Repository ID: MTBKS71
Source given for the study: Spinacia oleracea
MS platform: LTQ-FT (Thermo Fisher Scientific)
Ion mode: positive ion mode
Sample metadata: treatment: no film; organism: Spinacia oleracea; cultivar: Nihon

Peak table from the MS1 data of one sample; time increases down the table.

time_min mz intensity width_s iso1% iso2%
27.67 394.895 2.0e4 23 - -
27.67 460.709 1.8e4 29 - -
27.67 502.594 1.7e4 18 - -
27.67 308.001 1.2e4 12 - -
27.67 541.277 1.2e4 13 - -
27.67 325.209 9.3e3 10 - -
27.67 327.692 8.2e3 12 - -
27.70 1071.462 1.2e4 17 - -
27.73 614.273 3.0e4 40 - -
27.79 1120.558 1.3e4 5 - -
27.79 463.218 8.3e3 7 - -
27.81 1104.534 1.7e4 14 - -
27.84 503.337 9.4e3 7 - -
27.87 679.370 2.9e4 11 36 -
27.87 957.472 1.5e4 12 58 -
27.87 1105.652 1.3e4 36 - -
27.87 1382.048 1.1e4 36 - -
27.90 350.117 2.7e4 63 - -
27.93 381.036 1.0e4 35 - -
27.93 552.825 1.0e4 11 - -
27.93 1456.665 1.0e4 7 - -
27.93 502.571 8.7e3 7 - -
27.96 373.140 1.1e4 5 - -
27.99 1100.479 1.8e4 13 42 -
28.02 998.256 2.2e4 9 121 -
28.05 541.282 1.8e4 39 - -
28.05 394.884 1.2e4 13 - -
28.05 460.696 9.6e3 20 - -
28.08 425.257 1.0e4 11 - -
28.08 861.510 9.0e3 9 - -
28.08 1121.534 8.2e3 7 - -
28.08 368.559 8.1e3 24 - -
28.11 825.429 2.6e4 9 37 -
28.11 971.486 2.6e4 7 39 -
28.11 503.337 1.6e4 7 - -
28.17 309.998 1.3e4 11 - -
28.17 921.406 8.1e3 11 - -
28.20 913.481 8.5e3 9 - -
28.23 1075.533 1.2e4 7 - -
28.23 649.395 8.9e3 9 - -
28.26 1324.621 2.8e4 7 55 -
28.26 1145.542 1.2e4 7 - -
28.30 1249.588 1.0e4 7 - -
28.30 381.036 1.0e4 14 - -
28.36 236.184 2.3e4 26 - -
28.36 421.207 1.6e4 9 - -
28.36 308.001 1.1e4 16 - -
28.36 1139.656 1.1e4 34 83 -
28.36 438.234 8.7e3 9 - -
28.39 350.117 2.4e4 28 - -
28.39 469.354 1.9e4 46 - -
28.39 551.353 1.1e4 42 98 -
28.39 309.998 1.1e4 21 - -
28.39 425.276 1.0e4 7 - -
28.41 1113.375 1.5e4 8 62 -
28.41 425.254 1.2e4 19 - -
28.44 252.549 1.9e4 6 - -
28.44 168.369 1.3e4 6 - -
28.44 691.019 9.8e3 12 - -
28.44 1062.965 8.1e3 6 78 -
28.44 368.554 8.0e3 22 - -
28.47 460.692 1.2e4 19 - -
28.47 614.239 1.0e4 12 - -
28.49 502.570 1.2e4 25 - -
28.49 308.001 1.2e4 8 - -
28.49 1175.551 1.1e4 7 - -
28.49 1055.199 8.9e3 15 - -
28.52 1382.024 1.3e4 12 - -
28.55 267.558 2.5e4 9 - -
28.55 614.260 2.3e4 17 - -
28.55 691.030 2.1e4 15 - -
28.55 552.837 2.1e4 63 - -
28.55 789.757 2.0e4 39 - -
28.55 614.251 2.0e4 17 - -
28.55 534.603 1.9e4 9 - -
28.55 552.828 1.8e4 19 - -
28.55 789.745 1.7e4 24 - -
28.55 425.260 1.6e4 15 - -
28.55 502.577 1.6e4 20 - -
28.55 394.885 1.5e4 15 - -
28.55 921.378 1.5e4 35 - -
28.55 359.076 1.2e4 10 - -
28.55 268.056 1.1e4 9 - -
28.55 368.560 1.1e4 15 - -
28.55 378.030 8.1e3 29 - -
28.58 823.377 1.6e4 24 - -
28.58 1077.468 1.3e4 15 112 -
28.61 1127.219 2.0e4 7 - -
28.64 460.700 1.3e4 60 - -
28.67 691.010 1.7e4 5 - -
28.67 614.237 1.7e4 7 - -
28.67 552.815 1.4e4 10 - -
28.67 502.560 1.1e4 7 - -
28.67 394.870 1.1e4 10 - -
28.67 425.246 8.8e3 15 - -
28.69 236.184 2.4e4 14 - -
28.69 614.229 1.4e4 8 - -
28.69 805.330 1.3e4 7 - -
28.69 552.806 1.2e4 8 - -
28.69 821.326 8.2e3 8 - -
